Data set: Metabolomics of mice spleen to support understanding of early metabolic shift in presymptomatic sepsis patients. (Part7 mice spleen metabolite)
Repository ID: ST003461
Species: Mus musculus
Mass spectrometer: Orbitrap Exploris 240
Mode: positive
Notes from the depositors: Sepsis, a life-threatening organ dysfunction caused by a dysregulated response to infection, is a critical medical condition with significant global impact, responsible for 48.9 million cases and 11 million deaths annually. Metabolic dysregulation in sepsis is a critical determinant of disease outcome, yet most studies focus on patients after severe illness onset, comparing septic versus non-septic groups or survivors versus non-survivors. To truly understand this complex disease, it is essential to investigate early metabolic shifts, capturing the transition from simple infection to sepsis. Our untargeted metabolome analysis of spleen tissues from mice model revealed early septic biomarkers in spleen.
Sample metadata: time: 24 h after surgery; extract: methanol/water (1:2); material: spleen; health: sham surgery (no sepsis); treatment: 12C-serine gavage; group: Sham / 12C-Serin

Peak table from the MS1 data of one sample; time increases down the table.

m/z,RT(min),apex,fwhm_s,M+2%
362.208,6.78,1.1e5,4,-
572.814,6.79,9.4e5,3,-
193.143,6.79,4.5e5,6,-
333.156,6.79,3.6e5,3,-
355.138,6.79,3.2e5,3,-
444.277,6.79,3.2e5,3,-
215.125,6.79,2.9e5,5,-
413.276,6.79,2.0e5,3,-
813.201,6.79,1.4e5,3,-
812.952,6.79,1.4e5,3,-
546.646,6.79,1.4e5,3,-
277.155,6.80,1.2e6,3,-
527.753,6.80,4.0e5,3,-
347.171,6.80,3.2e5,3,-
483.964,6.80,2.2e5,3,-
872.078,6.80,2.0e5,3,-
88.022,6.80,1.8e5,3,-
328.233,6.80,1.6e5,5,-
763.196,6.80,1.5e5,3,-
763.319,6.80,1.4e5,3,-
871.935,6.80,1.3e5,3,-
763.070,6.80,1.2e5,3,-
423.258,6.80,1.2e5,3,-
318.181,6.81,8.6e5,3,-
330.239,6.81,7.7e5,3,-
679.875,6.81,4.5e5,3,-
295.129,6.81,3.6e5,3,-
188.093,6.81,2.5e5,3,-
387.297,6.81,2.1e5,3,-
795.917,6.81,2.0e5,3,-
772.197,6.81,1.5e5,3,-
817.041,6.81,1.5e5,3,-
311.207,6.81,1.4e5,4,-
713.385,6.81,1.2e5,3,-
880.132,6.81,1.1e5,3,-
415.303,6.82,5.4e5,3,-
660.602,6.82,2.6e5,3,-
660.350,6.82,1.9e5,3,-
772.398,6.82,1.6e5,3,-
712.717,6.82,1.5e5,3,-
817.469,6.82,1.5e5,3,-
817.327,6.82,1.4e5,4,-
350.219,6.82,1.4e5,3,-
772.798,6.82,1.1e5,4,-
608.385,6.83,1.2e6,3,-
249.127,6.83,1.2e6,3,-
245.186,6.83,1.1e6,3,-
595.641,6.83,3.3e5,3,-
304.696,6.83,2.7e5,3,-
612.106,6.83,2.4e5,3,-
504.302,6.83,2.3e5,4,-
142.123,6.83,1.9e5,4,-
271.108,6.83,1.8e5,3,-
296.183,6.83,1.5e5,3,-
342.212,6.83,1.2e5,3,-
780.697,6.83,1.1e5,3,-
210.110,6.84,1.2e6,3,-
301.152,6.84,9.0e5,3,-
188.128,6.84,7.6e5,3,-
605.120,6.84,5.7e5,3,-
905.510,6.84,4.1e5,3,-
604.919,6.84,4.1e5,3,-
605.320,6.84,3.7e5,3,-
761.644,6.84,3.5e5,3,-
761.895,6.84,3.3e5,3,-
153.091,6.84,3.1e5,5,-
611.336,6.84,3.0e5,3,-
202.144,6.84,2.8e5,4,-
152.107,6.84,2.8e5,4,-
605.521,6.84,2.3e5,3,-
125.096,6.84,2.3e5,17,-
211.133,6.84,2.2e5,8,-
769.374,6.84,2.2e5,3,-
67.113,6.84,2.2e5,3,-
67.150,6.84,2.2e5,3,-
135.080,6.84,1.8e5,4,-
769.624,6.84,1.8e5,3,-
621.981,6.84,1.7e5,3,-
892.224,6.84,1.6e5,4,-
503.968,6.84,1.5e5,3,-
203.128,6.84,1.4e5,3,-
120.081,6.84,1.0e5,3,-
602.259,6.86,8.6e5,3,-
709.623,6.86,5.9e5,3,-
232.154,6.86,3.2e5,3,-
290.150,6.86,2.8e5,3,-
214.144,6.86,1.9e5,3,-
692.862,6.86,1.9e5,3,-
302.207,6.86,1.5e5,3,-
154.123,6.86,1.2e5,5,-
616.127,6.86,1.1e5,3,-
707.422,6.86,1.1e5,6,-
194.115,6.87,1.3e6,4,-
226.141,6.87,1.2e6,4,-
155.107,6.87,1.1e6,5,-
675.328,6.87,5.4e5,3,-
173.117,6.87,5.3e5,5,-
487.259,6.87,4.2e5,3,-
109.101,6.87,3.8e5,9,-
342.239,6.87,3.7e5,3,-
709.372,6.87,3.6e5,3,-
744.427,6.87,2.9e5,3,-
744.227,6.87,2.6e5,3,-
623.318,6.87,2.3e5,3,-
744.026,6.87,2.1e5,3,-
600.348,6.87,1.9e5,3,-
699.781,6.87,1.8e5,3,-
692.612,6.87,1.7e5,3,-
186.149,6.87,1.7e5,5,-
683.728,6.87,1.6e5,3,-
137.096,6.87,1.2e5,5,-
652.412,6.88,7.2e5,3,-
326.709,6.88,4.2e5,3,-
335.223,6.88,2.2e5,3,-
656.045,6.88,2.1e5,2,-
364.224,6.88,1.9e5,3,-
548.327,6.88,1.6e5,5,-
187.133,6.88,1.2e5,5,-
892.967,6.88,1.2e5,3,-
773.907,6.89,1.3e6,3,-
773.657,6.89,8.2e5,3,-
316.166,6.89,7.0e5,3,-
619.326,6.89,3.9e5,3,-
619.528,6.89,3.7e5,3,-
564.642,6.89,3.0e5,3,-
846.461,6.89,2.3e5,3,-
619.127,6.89,1.9e5,3,-
372.259,6.89,1.7e5,5,-
619.729,6.89,1.6e5,3,-
241.068,6.90,4.1e5,3,-
140.107,6.90,4.1e5,3,-
95.085,6.90,3.8e5,7,-
547.266,6.90,3.5e5,3,-
687.385,6.90,2.5e5,3,-
618.815,6.90,2.0e5,3,-
488.637,6.90,1.4e5,3,-
112.112,6.90,1.4e5,3,-
113.096,6.90,1.3e5,3,-
309.181,6.91,9.8e5,3,-
696.437,6.91,4.6e5,3,-
564.282,6.91,3.6e5,3,-
331.163,6.91,3.4e5,3,-
411.200,6.91,1.8e5,3,-
727.383,6.91,1.5e5,3,-
237.170,6.91,1.4e5,8,-
283.142,6.92,9.8e5,3,-
313.155,6.92,9.7e5,3,-
608.681,6.92,8.2e5,3,-
348.723,6.92,4.4e5,3,-
72.081,6.92,4.4e5,3,-
357.236,6.92,4.1e5,3,-
173.081,6.92,2.6e5,3,-
599.355,6.92,2.2e5,3,-
686.723,6.92,1.9e5,3,-
185.165,6.92,1.6e5,3,-
842.630,6.93,1.2e6,3,-
865.835,6.93,1.1e6,3,-
318.181,6.93,7.7e5,3,-
866.036,6.93,7.1e5,3,-
721.530,6.93,6.4e5,3,-
731.724,6.93,5.3e5,3,-
843.030,6.93,5.1e5,3,-
721.364,6.93,4.9e5,3,-
865.234,6.93,4.7e5,3,-
848.029,6.93,3.8e5,3,-
848.230,6.93,3.7e5,3,-
721.866,6.93,3.2e5,3,-
825.222,6.93,2.8e5,3,-
848.429,6.93,2.4e5,3,-
825.022,6.93,2.2e5,3,-
848.633,6.93,1.9e5,3,-
702.694,6.93,1.5e5,3,-
824.824,6.93,1.3e5,3,-
276.181,6.94,1.3e6,3,-
343.165,6.94,1.1e6,3,-
842.830,6.94,9.0e5,3,-
842.427,6.94,8.3e5,3,-
613.741,6.94,5.8e5,3,-
766.925,6.94,5.6e5,3,-
767.175,6.94,5.6e5,3,-
613.942,6.94,4.7e5,3,-
702.359,6.94,4.7e5,3,-
842.230,6.94,3.4e5,3,-
702.191,6.94,3.4e5,3,-
843.231,6.94,2.9e5,5,-
701.328,6.94,1.3e5,3,-
498.804,6.94,1.2e5,3,-
608.324,6.96,9.4e5,3,-
607.723,6.96,9.2e5,3,-
750.862,6.96,7.8e5,4,-
379.249,6.96,6.5e5,3,-
294.179,6.96,4.8e5,3,-
614.143,6.96,4.2e5,3,-
227.175,6.96,4.2e5,4,-
773.382,6.96,3.8e5,2,-
740.463,6.96,3.6e5,3,-
765.147,6.96,3.6e5,3,-
766.674,6.96,3.5e5,3,-
272.197,6.96,3.1e5,3,-
764.896,6.96,3.1e5,3,-
